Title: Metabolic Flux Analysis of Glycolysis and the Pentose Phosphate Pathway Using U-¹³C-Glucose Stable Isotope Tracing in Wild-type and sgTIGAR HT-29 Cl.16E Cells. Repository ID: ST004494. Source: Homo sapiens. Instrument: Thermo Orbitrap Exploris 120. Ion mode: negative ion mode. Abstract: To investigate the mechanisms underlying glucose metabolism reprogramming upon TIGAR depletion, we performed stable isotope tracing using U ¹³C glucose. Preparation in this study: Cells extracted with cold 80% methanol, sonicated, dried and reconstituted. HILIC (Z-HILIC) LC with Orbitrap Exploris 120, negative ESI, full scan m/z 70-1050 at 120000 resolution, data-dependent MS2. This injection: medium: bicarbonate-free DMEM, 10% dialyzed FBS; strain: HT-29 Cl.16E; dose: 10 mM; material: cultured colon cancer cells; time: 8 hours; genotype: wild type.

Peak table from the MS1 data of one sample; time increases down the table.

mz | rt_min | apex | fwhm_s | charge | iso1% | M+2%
133.0328 | 5.67 | 4.5e5 | 2 | - | - | -
354.0312 | 5.67 | 2.5e5 | 2 | - | - | -
250.0462 | 5.67 | 2.3e5 | 2 | - | - | -
168.0431 | 5.67 | 9.2e5 | 2 | 1 | 4 | -
131.0261 | 5.67 | 1.1e6 | 1 | - | - | -
151.0433 | 5.67 | 8.7e5 | 2 | - | - | -
150.0400 | 5.67 | 5.2e5 | 2 | - | - | -
152.0467 | 5.67 | 4.7e5 | 1 | - | - | -
132.0293 | 5.67 | 3.5e5 | 2 | - | - | -
282.9578 | 5.67 | 3.4e5 | 1 | - | - | -
134.0361 | 5.67 | 2.8e5 | 2 | - | - | -
149.0367 | 5.68 | 1.6e6 | 1 | - | - | -
133.0143 | 5.68 | 1.4e6 | 1 | 1 | 9 | -
112.0122 | 5.68 | 4.4e5 | 6 | - | - | -
85.0295 | 5.68 | 2.8e5 | 2 | - | - | -
160.0252 | 5.68 | 2.2e5 | 1 | - | - | -
260.8924 | 5.68 | 2.2e5 | 1 | - | - | -
111.0088 | 5.68 | 9.5e5 | 2 | - | - | -
456.8461 | 5.68 | 7.2e5 | 1 | - | - | -
453.0182 | 5.68 | 6.6e5 | 1 | 1 | 11 | -
234.0287 | 5.68 | 4.2e5 | 1 | - | - | -
113.0155 | 5.68 | 4.0e5 | 2 | - | - | -
168.9812 | 5.68 | 3.8e5 | 2 | - | - | -
431.0292 | 5.69 | 1.4e6 | 1 | - | - | -
426.0127 | 5.69 | 1.2e6 | 1 | - | - | -
202.9689 | 5.69 | 9.0e5 | 1 | - | - | -
232.0131 | 5.69 | 3.7e5 | 1 | - | - | -
265.1479 | 5.69 | 3.4e5 | 1 | - | - | -
550.9952 | 5.69 | 2.5e5 | 1 | - | - | -
92.0345 | 5.69 | 2.0e5 | 10 | - | - | -
98.9738 | 5.69 | 1.8e6 | 1 | - | - | -
345.0088 | 5.69 | 1.4e6 | 6 | - | - | -
280.0616 | 5.69 | 7.9e5 | 3 | - | - | -
393.1086 | 5.69 | 4.4e5 | 2 | - | - | -
338.9886 | 5.69 | 2.8e5 | 5 | - | - | -
552.9586 | 5.69 | 2.8e5 | 1 | - | - | -
298.8584 | 5.70 | 4.7e5 | 4 | - | - | -
188.9533 | 5.70 | 2.3e5 | 2 | - | - | -
279.9491 | 5.70 | 2.1e5 | 4 | - | - | -
398.8861 | 5.70 | 1.8e6 | 5 | - | - | -
586.8540 | 5.70 | 7.5e5 | 3 | - | - | -
275.0449 | 5.70 | 4.0e5 | 2 | - | - | -
684.8305 | 5.70 | 3.9e5 | 3 | - | - | -
607.1120 | 5.70 | 3.0e5 | 4 | - | - | -
258.9264 | 5.70 | 3.0e5 | 4 | - | - | -
652.7559 | 5.70 | 2.8e5 | 3 | - | - | -
554.7789 | 5.70 | 2.7e5 | 4 | - | - | -
393.9611 | 5.70 | 2.5e5 | 3 | - | - | -
924.7486 | 5.70 | 1.9e5 | 4 | - | - | -
316.8690 | 5.71 | 1.8e6 | 4 | - | - | -
412.8697 | 5.71 | 1.3e6 | 4 | - | - | -
488.8771 | 5.71 | 1.1e6 | 4 | - | - | -
160.9297 | 5.71 | 5.4e5 | 2 | - | - | -
318.9198 | 5.71 | 5.0e5 | 4 | - | - | -
232.9024 | 5.71 | 5.0e5 | 4 | - | - | -
521.9836 | 5.71 | 3.0e5 | 4 | - | - | -
194.0298 | 5.71 | 2.8e5 | 6 | - | - | -
120.0316 | 5.71 | 2.4e5 | 9 | - | - | -
902.7662 | 5.71 | 2.1e5 | 4 | - | - | -
732.7220 | 5.71 | 1.9e5 | 4 | - | - | -
578.7687 | 5.71 | 1.9e5 | 2 | - | - | -
412.8822 | 5.71 | 1.8e6 | 6 | - | - | -
296.8948 | 5.71 | 9.7e5 | 6 | - | - | -
202.9323 | 5.71 | 8.4e5 | 3 | - | - | -
168.9894 | 5.71 | 8.1e5 | 13 | - | - | -
510.8590 | 5.71 | 6.3e5 | 5 | - | - | -
260.9391 | 5.71 | 5.1e5 | 4 | - | - | -
178.9727 | 5.71 | 3.7e5 | 7 | - | - | -
420.8682 | 5.71 | 3.5e5 | 4 | - | - | -
804.7895 | 5.71 | 3.2e5 | 4 | - | - | -
316.9097 | 5.71 | 3.0e5 | 2 | - | - | -
218.9327 | 5.71 | 2.7e5 | 3 | - | - | -
752.7400 | 5.71 | 2.5e5 | 5 | - | - | -
398.9085 | 5.71 | 2.4e5 | 4 | - | - | -
474.8126 | 5.71 | 2.3e5 | 4 | - | - | -
782.8071 | 5.71 | 2.0e5 | 3 | - | - | -
618.7854 | 5.71 | 2.0e5 | 2 | - | - | -
540.8264 | 5.71 | 1.9e5 | 4 | - | - | -
826.7718 | 5.72 | 3.1e5 | 5 | - | - | -
514.8276 | 5.72 | 2.2e5 | 2 | - | - | -
458.8097 | 5.72 | 2.1e5 | 4 | - | - | -
201.0710 | 5.72 | 1.4e6 | 4 | 1 | 21 | 20
534.8049 | 5.72 | 7.1e5 | 4 | - | - | -
330.8793 | 5.72 | 5.5e5 | 5 | - | - | -
97.9738 | 5.72 | 5.2e5 | 4 | - | - | -
654.7636 | 5.72 | 3.5e5 | 5 | - | - | -
804.2176 | 5.72 | 3.1e5 | 2 | - | - | -
518.8447 | 5.72 | 2.8e5 | 4 | - | - | -
428.8561 | 5.72 | 2.3e5 | 6 | - | - | -
356.8615 | 5.72 | 2.2e5 | 4 | - | - | -
300.9093 | 5.72 | 1.9e5 | 4 | - | - | -
174.9469 | 5.72 | 9.2e5 | 5 | - | - | -
397.8898 | 5.72 | 5.0e5 | 4 | - | - | -
634.7452 | 5.72 | 2.5e5 | 3 | - | - | -
102.0560 | 5.72 | 2.3e5 | 2 | - | - | -
254.9132 | 5.73 | 9.9e5 | 2 | - | - | -
416.8427 | 5.73 | 6.5e5 | 4 | - | - | -
728.7956 | 5.73 | 6.4e5 | 4 | - | - | -
556.7867 | 5.73 | 4.9e5 | 5 | - | - | -
608.8359 | 5.73 | 3.7e5 | 4 | - | - | -
300.8662 | 5.73 | 2.8e5 | 5 | - | - | -
96.9717 | 5.73 | 1.4e6 | 3 | - | - | -
513.8226 | 5.73 | 2.7e5 | 5 | - | - | -
532.8287 | 5.73 | 2.4e5 | 7 | - | - | -
101.0608 | 5.73 | 2.1e5 | 28 | - | - | -
632.7820 | 5.73 | 2.1e5 | 5 | - | - | -
610.7996 | 5.74 | 4.3e5 | 5 | - | - | -
706.8127 | 5.74 | 3.2e5 | 5 | - | - | -
192.0231 | 5.74 | 1.9e5 | 4 | - | - | -
197.8950 | 5.74 | 1.8e6 | 4 | 1 | 19 | -
336.8874 | 5.74 | 1.6e6 | 6 | - | - | -
630.8182 | 5.74 | 7.5e5 | 7 | - | - | -
179.8844 | 5.74 | 2.6e5 | 6 | - | - | -
641.0905 | 5.74 | 2.5e5 | 6 | - | - | -
193.0264 | 5.75 | 1.4e6 | 3 | - | - | -
532.8410 | 5.75 | 1.4e6 | 7 | - | - | -
545.0708 | 5.75 | 4.0e5 | 2 | - | - | -
540.0538 | 5.75 | 3.4e5 | 2 | - | - | -
450.8381 | 5.75 | 3.1e5 | 8 | - | - | -
114.0188 | 5.75 | 2.4e5 | 2 | - | - | -
418.8825 | 5.75 | 2.0e5 | 2 | - | - | -
188.9533 | 5.75 | 2.0e5 | 3 | - | - | -
434.8642 | 5.75 | 1.7e6 | 8 | - | - | -
234.0287 | 5.75 | 8.0e5 | 2 | - | - | -
152.9864 | 5.75 | 7.9e5 | 2 | - | - | -
196.0365 | 5.75 | 4.1e5 | 4 | - | - | -
848.7546 | 5.75 | 3.4e5 | 4 | - | - | -
434.8518 | 5.75 | 2.5e5 | 7 | - | - | -
676.7454 | 5.75 | 2.4e5 | 6 | - | - | -
229.0829 | 5.75 | 2.2e5 | 2 | - | - | -
679.8060 | 5.75 | 2.2e5 | 5 | - | - | -
653.7818 | 5.75 | 2.0e5 | 2 | - | - | -
197.8950 | 5.76 | 2.0e6 | 2 | 1 | 18 | -
194.9004 | 5.76 | 8.7e5 | 4 | - | - | -
198.8932 | 5.76 | 5.8e5 | 5 | - | - | -
616.1500 | 5.77 | 1.1e6 | 2 | 1 | 25 | -
618.1567 | 5.77 | 9.2e5 | 2 | 1 | 43 | -
620.1634 | 5.77 | 4.5e5 | 2 | - | - | -
137.0276 | 5.77 | 4.3e5 | 1 | - | - | -
322.0445 | 5.77 | 3.3e5 | 2 | - | - | -
327.0613 | 5.77 | 2.4e5 | 2 | - | - | -
548.8153 | 5.77 | 2.2e5 | 7 | - | - | -
629.1937 | 5.77 | 1.8e6 | 2 | 1 | 36 | 33
388.0650 | 5.77 | 1.8e6 | 2 | 1 | 15 | 5
613.1399 | 5.77 | 1.5e6 | 2 | 1 | 24 | 10
391.0751 | 5.77 | 1.4e6 | 2 | 1 | 11 | -
301.1251 | 5.77 | 1.3e6 | 2 | - | - | -
621.1668 | 5.77 | 1.1e6 | 2 | - | - | -
622.1702 | 5.77 | 1.0e6 | 2 | 1 | 65 | -
290.0882 | 5.77 | 7.2e5 | 2 | 1 | 20 | -
627.1868 | 5.77 | 6.4e5 | 2 | - | - | -
293.0982 | 5.77 | 6.2e5 | 2 | - | - | -
628.1904 | 5.77 | 5.2e5 | 2 | - | - | -
299.1183 | 5.77 | 4.3e5 | 2 | 1 | 33 | -
265.1479 | 5.77 | 4.1e5 | 4 | - | - | -
166.9751 | 5.77 | 1.8e5 | 3 | - | - | -
117.0104 | 5.78 | 1.3e6 | 1 | - | - | -
397.0952 | 5.78 | 1.0e6 | 2 | 1 | 35 | -
554.8229 | 5.78 | 8.3e5 | 6 | - | - | -
318.8768 | 5.78 | 6.8e5 | 8 | - | - | -
119.0171 | 5.78 | 9.8e5 | 1 | - | - | -
652.8005 | 5.78 | 6.5e5 | 5 | - | - | -
750.7774 | 5.78 | 4.6e5 | 5 | - | - | -
433.1059 | 5.78 | 2.0e5 | 2 | - | - | -
570.7970 | 5.78 | 2.0e5 | 3 | - | - | -
456.8461 | 5.79 | 6.5e5 | 5 | - | - | -
238.9770 | 5.79 | 3.5e5 | 2 | - | - | -
772.7594 | 5.79 | 3.3e5 | 2 | - | - | -
576.8050 | 5.79 | 2.9e5 | 3 | - | - | -
296.9825 | 5.79 | 2.4e5 | 3 | - | - | -
241.9870 | 5.79 | 2.0e5 | 2 | - | - | -
240.9838 | 5.79 | 1.9e5 | 2 | - | - | -
279.0351 | 5.80 | 1.1e6 | 2 | - | - | -
281.0418 | 5.80 | 6.9e5 | 2 | - | - | -
280.0385 | 5.80 | 6.5e5 | 2 | - | - | -
331.9478 | 5.80 | 3.6e5 | 2 | - | - | -
274.0253 | 5.80 | 3.2e5 | 2 | 1 | 21 | 88
282.0451 | 5.80 | 3.2e5 | 2 | - | - | -
335.9613 | 5.80 | 2.9e5 | 2 | - | - | -
352.8612 | 5.80 | 2.5e5 | 6 | - | - | -
71.0139 | 5.80 | 1.8e6 | 2 | - | - | -
278.0317 | 5.80 | 1.5e6 | 2 | - | - | -
73.0206 | 5.80 | 1.3e6 | 3 | - | - | -
277.0284 | 5.80 | 1.3e6 | 2 | - | - | -
275.0216 | 5.80 | 1.3e6 | 2 | 1 | 22 | -
72.0172 | 5.80 | 6.3e5 | 5 | - | - | -
72.9931 | 5.80 | 6.0e5 | 6 | - | - | -
276.0320 | 5.80 | 3.8e5 | 2 | - | - | -
674.7823 | 5.80 | 3.7e5 | 3 | - | - | -
333.9545 | 5.80 | 3.7e5 | 2 | - | - | -
247.0320 | 5.80 | 3.6e5 | 2 | - | - | -
334.9580 | 5.80 | 3.5e5 | 2 | - | - | -
277.0352 | 5.80 | 3.2e5 | 2 | - | - | -
278.0386 | 5.80 | 2.9e5 | 2 | - | - | -
280.0454 | 5.80 | 2.0e5 | 2 | - | - | -
408.0117 | 5.81 | 1.6e6 | 2 | 1 | 35 | -
168.9812 | 5.81 | 1.4e6 | 1 | - | - | -
89.0244 | 5.81 | 9.5e5 | 5 | - | - | -
402.9949 | 5.81 | 9.1e5 | 2 | 1 | 11 | -
410.0184 | 5.81 | 7.6e5 | 2 | - | - | -
411.0218 | 5.81 | 4.2e5 | 2 | - | - | -
92.0345 | 5.81 | 4.2e5 | 5 | - | - | -
816.0025 | 5.81 | 2.0e5 | 1 | - | - | -
696.0436 | 5.81 | 1.0e6 | 2 | 1 | 36 | 48
74.0239 | 5.81 | 1.0e6 | 4 | - | - | -
691.0269 | 5.81 | 5.3e5 | 2 | - | - | -
74.9998 | 5.81 | 4.1e5 | 5 | - | - | -
718.0256 | 5.81 | 2.9e5 | 1 | - | - | -
550.9979 | 5.81 | 2.6e5 | 1 | - | - | -
203.0230 | 5.81 | 2.1e5 | 3 | - | - | -
570.0645 | 5.81 | 1.8e6 | 2 | - | - | -
201.0255 | 5.81 | 1.3e6 | 3 | - | - | -
598.0666 | 5.81 | 7.3e5 | 2 | 1 | 40 | -
565.0479 | 5.81 | 6.7e5 | 2 | 1 | 21 | -
593.0498 | 5.81 | 5.1e5 | 2 | - | - | -
545.9809 | 5.81 | 4.5e5 | 2 | - | - | -
600.0732 | 5.81 | 3.7e5 | 2 | 1 | 59 | -
547.9231 | 5.81 | 2.8e5 | 1 | - | - | -
91.0311 | 5.81 | 2.7e5 | 8 | - | - | -
328.0454 | 5.81 | 2.0e5 | 2 | - | - | -
241.0119 | 5.82 | 9.4e5 | 2 | - | - | -
134.0472 | 5.82 | 4.2e5 | 6 | - | - | -
130.0874 | 5.82 | 4.0e5 | 13 | - | - | -
639.0001 | 5.82 | 3.9e5 | 1 | - | - | -
809.1021 | 5.82 | 3.8e5 | 1 | - | - | -
453.0209 | 5.82 | 2.9e5 | 2 | 1 | 45 | -
448.0040 | 5.82 | 2.7e5 | 2 | - | - | -
427.9641 | 5.82 | 2.5e5 | 2 | - | - | -
568.0580 | 5.82 | 2.1e5 | 2 | 1 | 56 | -
659.0395 | 5.82 | 2.1e5 | 2 | - | - | -
192.0180 | 5.82 | 1.4e6 | 1 | - | - | -
430.0356 | 5.82 | 6.4e5 | 2 | - | - | -
195.0331 | 5.82 | 3.6e5 | 3 | - | - | -
637.0578 | 5.82 | 3.3e5 | 2 | - | - | -
429.0321 | 5.82 | 3.1e5 | 2 | - | - | -
508.0126 | 5.82 | 3.0e5 | 2 | - | - | -
664.0563 | 5.82 | 2.6e5 | 1 | 1 | 48 | -
73.9965 | 5.82 | 2.2e5 | 4 | - | - | -
617.0176 | 5.82 | 2.2e5 | 1 | - | - | -
150.9707 | 5.83 | 4.6e5 | 2 | - | - | -
642.0746 | 5.83 | 3.6e5 | 2 | 1 | 38 | -
513.0293 | 5.83 | 2.5e5 | 2 | - | - | -
379.5420 | 5.83 | 2.2e5 | 4 | 2 | 48 | -
405.9823 | 5.83 | 2.0e5 | 4 | - | - | -
116.0071 | 5.83 | 1.3e6 | 4 | - | - | -
90.0278 | 5.83 | 2.6e5 | 4 | - | - | -
760.0914 | 5.83 | 2.4e5 | 3 | 1 | 57 | -
88.0121 | 5.83 | 2.0e5 | 4 | - | - | -
89.0155 | 5.83 | 1.9e5 | 4 | - | - | -
158.9254 | 5.84 | 1.5e6 | 2 | - | - | -
519.0412 | 5.84 | 1.4e6 | 3 | - | - | -
654.0822 | 5.84 | 1.3e6 | 2 | 1 | 17 | -
73.0206 | 5.84 | 1.2e6 | 4 | - | - | -
730.0770 | 5.84 | 9.1e5 | 2 | 1 | 15 | -
311.9768 | 5.84 | 7.7e5 | 2 | - | - | -
941.1126 | 5.84 | 7.3e5 | 2 | 1 | 15 | -
200.9472 | 5.84 | 4.3e5 | 2 | - | - | -
87.0087 | 5.84 | 3.9e5 | 8 | - | - | -
197.0398 | 5.84 | 3.5e5 | 2 | - | - | -
387.9718 | 5.84 | 3.2e5 | 2 | - | - | -
102.9703 | 5.84 | 2.1e5 | 2 | - | - | -
903.1148 | 5.84 | 2.0e5 | 1 | - | - | -
712.0662 | 5.84 | 1.9e5 | 2 | - | - | -
501.0307 | 5.84 | 1.3e6 | 2 | - | - | -
865.1180 | 5.84 | 1.1e6 | 2 | 1 | 21 | -
443.0463 | 5.84 | 1.0e6 | 3 | 1 | 9 | -
403.0538 | 5.84 | 4.2e5 | 2 | - | - | -
271.9843 | 5.84 | 3.6e5 | 2 | - | - | -
80.9633 | 5.84 | 3.2e5 | 2 | - | - | -
614.0893 | 5.84 | 2.8e5 | 2 | - | - | -
409.9537 | 5.84 | 2.7e5 | 3 | - | - | -
274.0085 | 5.84 | 2.6e5 | 2 | - | - | -
887.1001 | 5.84 | 2.6e5 | 2 | - | - | -
997.6417 | 5.84 | 2.1e5 | 2 | - | - | -
70.2337 | 5.84 | 2.0e5 | 2 | - | - | -
232.0105 | 5.85 | 1.8e6 | 3 | 1 | 4 | -
195.0331 | 5.85 | 9.6e5 | 2 | - | - | -
308.0055 | 5.85 | 7.6e5 | 3 | - | - | -
963.0946 | 5.85 | 5.8e5 | 2 | 1 | 23 | -
244.9973 | 5.85 | 2.7e5 | 3 | - | - | -
952.1032 | 5.85 | 1.9e5 | 1 | - | - | -
523.0126 | 5.85 | 3.3e5 | 3 | - | - | -
476.0784 | 5.85 | 2.8e5 | 2 | - | - | -
985.0765 | 5.85 | 2.3e5 | 2 | 1 | 44 | -
752.0595 | 5.86 | 8.0e5 | 3 | - | - | -
114.0188 | 5.86 | 3.3e5 | 2 | - | - | -
850.0361 | 5.86 | 3.1e5 | 3 | - | - | -
676.0642 | 5.86 | 2.6e5 | 3 | - | - | -
88.0404 | 5.86 | 2.4e5 | 12 | - | - | -
259.0224 | 5.86 | 2.0e5 | 2 | - | - | -
112.0517 | 5.86 | 1.4e6 | 4 | 1 | 7 | -
541.0231 | 5.86 | 6.8e5 | 4 | 1 | 7 | -
774.0414 | 5.86 | 3.4e5 | 2 | - | - | -
563.0052 | 5.86 | 3.3e5 | 2 | - | - | -
872.0186 | 5.86 | 2.8e5 | 1 | - | - | -
300.8662 | 5.86 | 2.2e5 | 2 | - | - | -
363.0194 | 5.86 | 1.9e5 | 2 | - | - | -
113.0155 | 5.86 | 6.6e5 | 3 | - | - | -
329.9874 | 5.86 | 6.3e5 | 4 | - | - | -
351.9692 | 5.86 | 3.9e5 | 3 | - | - | -
639.0002 | 5.86 | 3.4e5 | 1 | - | - | -
296.8948 | 5.86 | 3.3e5 | 2 | - | - | -
660.9827 | 5.86 | 3.1e5 | 2 | - | - | -
364.9677 | 5.86 | 2.5e5 | 2 | - | - | -
497.1016 | 5.86 | 2.1e5 | 2 | - | - | -
893.9999 | 5.86 | 2.0e5 | 1 | - | - | -
196.8949 | 5.87 | 1.9e6 | 2 | - | - | -
195.0331 | 5.87 | 1.1e6 | 3 | - | - | -
194.9465 | 5.87 | 8.0e5 | 3 | - | - | -
427.9642 | 5.87 | 3.5e5 | 2 | - | - | -
758.9593 | 5.87 | 2.1e5 | 1 | - | - | -
134.0176 | 5.87 | 1.8e6 | 4 | - | - | -
201.0255 | 5.87 | 1.3e6 | 4 | - | - | -
196.0365 | 5.87 | 8.3e5 | 4 | - | - | -
112.0121 | 5.87 | 6.5e5 | 4 | - | - | -
318.8768 | 5.87 | 5.3e5 | 4 | - | - | -
547.9232 | 5.87 | 2.9e5 | 2 | - | - | -
449.9463 | 5.87 | 2.9e5 | 2 | - | - | -
471.9282 | 5.87 | 2.3e5 | 2 | - | - | -
667.8828 | 5.87 | 2.1e5 | 1 | - | - | -
194.0298 | 5.88 | 5.0e5 | 3 | - | - | -
216.9284 | 5.88 | 4.2e5 | 7 | - | - | -
569.9050 | 5.88 | 2.0e5 | 2 | - | - | -
219.0623 | 5.88 | 2.1e5 | 2 | 1 | 15 | -
178.9727 | 5.88 | 2.1e5 | 3 | - | - | -
175.0159 | 5.88 | 1.9e5 | 4 | - | - | -
176.9359 | 5.89 | 6.7e5 | 2 | - | - | -
203.0230 | 5.89 | 2.1e5 | 2 | - | - | -
198.9179 | 5.89 | 4.9e5 | 4 | - | - | -
456.8462 | 5.89 | 3.8e5 | 5 | - | - | -
165.0193 | 5.89 | 2.8e5 | 2 | - | - | -
469.0979 | 5.89 | 1.9e5 | 2 | - | - | -
336.8874 | 5.90 | 4.2e5 | 6 | - | - | -
576.8050 | 5.90 | 2.4e5 | 4 | - | - | -
478.8281 | 5.90 | 2.2e5 | 5 | - | - | -
71.0139 | 5.90 | 1.1e6 | 1 | - | - | -
203.0230 | 5.90 | 2.2e5 | 1 | - | - | -
116.0071 | 5.90 | 6.3e5 | 3 | - | - | -
130.0227 | 5.90 | 3.3e5 | 1 | - | - | -
121.0295 | 5.90 | 3.1e5 | 3 | - | - | -
86.0328 | 5.90 | 3.1e5 | 1 | - | - | -
92.0345 | 5.90 | 2.9e5 | 6 | - | - | -
358.8693 | 5.91 | 1.9e5 | 6 | - | - | -
175.0158 | 5.91 | 4.8e5 | 1 | - | - | -
132.0293 | 5.91 | 4.3e5 | 1 | - | - | -
238.9104 | 5.91 | 2.3e5 | 6 | - | - | -
178.0259 | 5.92 | 3.3e5 | 1 | - | - | -
89.0429 | 5.92 | 2.8e5 | 1 | - | - | -
154.9656 | 5.92 | 2.4e5 | 5 | - | - | -
87.0362 | 5.92 | 7.2e5 | 1 | - | - | -
265.0426 | 5.93 | 2.0e6 | 2 | - | - | -
88.0395 | 5.93 | 1.2e6 | 1 | - | - | -
133.0327 | 5.93 | 1.2e6 | 1 | - | - | -
112.0517 | 5.93 | 1.0e6 | 1 | - | - | -
85.0295 | 5.93 | 9.9e5 | 1 | - | - | -
134.0361 | 5.93 | 4.8e5 | 1 | - | - | -
385.0014 | 5.93 | 2.6e5 | 2 | - | - | -
132.0294 | 5.93 | 1.8e6 | 1 | - | - | -
73.0206 | 5.93 | 1.2e6 | 1 | - | - | -
74.0239 | 5.93 | 9.7e5 | 2 | - | - | -
282.9577 | 5.93 | 4.8e5 | 6 | - | - | -
179.0292 | 5.93 | 3.5e5 | 1 | - | - | -
260.8924 | 5.93 | 3.1e5 | 6 | - | - | -
71.0139 | 5.94 | 1.9e6 | 2 | - | - | -
129.0194 | 5.94 | 1.5e6 | 1 | - | - | -
112.0122 | 5.94 | 1.0e6 | 2 | - | - | -
131.0260 | 5.94 | 7.5e5 | 2 | - | - | -
72.0172 | 5.94 | 7.3e5 | 2 | - | - | -
89.0429 | 5.94 | 1.3e6 | 3 | - | - | -
173.0091 | 5.94 | 9.0e5 | 3 | - | - | -
116.0256 | 5.94 | 2.7e5 | 3 | - | - | -
365.5200 | 5.94 | 1.9e5 | 2 | 2 | 32 | -
178.0259 | 5.95 | 1.2e6 | 2 | - | - | -
114.0189 | 5.95 | 7.0e5 | 3 | - | - | -
115.0222 | 5.95 | 6.7e5 | 1 | - | - | -
296.0565 | 5.95 | 5.6e5 | 2 | - | - | -
176.0192 | 5.95 | 5.0e5 | 3 | - | - | -
179.0293 | 5.95 | 4.7e5 | 2 | - | - | -
87.0362 | 5.95 | 1.6e6 | 2 | - | - | -
85.0295 | 5.95 | 1.5e6 | 2 | - | - | -
134.0472 | 5.95 | 7.5e5 | 14 | - | - | -
89.0429 | 5.95 | 1.4e6 | 1 | - | - | -
177.0226 | 5.95 | 1.2e6 | 2 | - | - | -
131.0261 | 5.95 | 1.0e6 | 2 | - | - | -
134.0361 | 5.95 | 9.5e5 | 2 | - | - | -
364.9608 | 5.95 | 2.3e5 | 5 | - | - | -
112.0517 | 5.96 | 1.1e6 | 4 | - | - | -
115.0222 | 5.96 | 6.0e5 | 1 | - | - | -
194.9058 | 5.96 | 5.0e5 | 4 | - | - | -
146.9660 | 5.96 | 3.2e5 | 4 | - | - | -
342.8954 | 5.96 | 2.5e5 | 6 | - | - | -
200.9546 | 5.96 | 2.0e5 | 6 | - | - | -
141.0170 | 5.96 | 1.9e6 | 2 | - | - | -
327.0705 | 5.97 | 4.4e5 | 3 | - | - | -
201.0255 | 5.97 | 1.5e6 | 6 | - | - | -
178.0260 | 5.97 | 5.9e5 | 1 | - | - | -
178.9727 | 5.98 | 3.1e5 | 10 | - | - | -
122.9853 | 5.98 | 1.9e5 | 1 | - | - | -
193.0264 | 5.98 | 1.9e6 | 1 | - | - | -
567.0868 | 5.98 | 3.3e5 | 2 | - | - | -
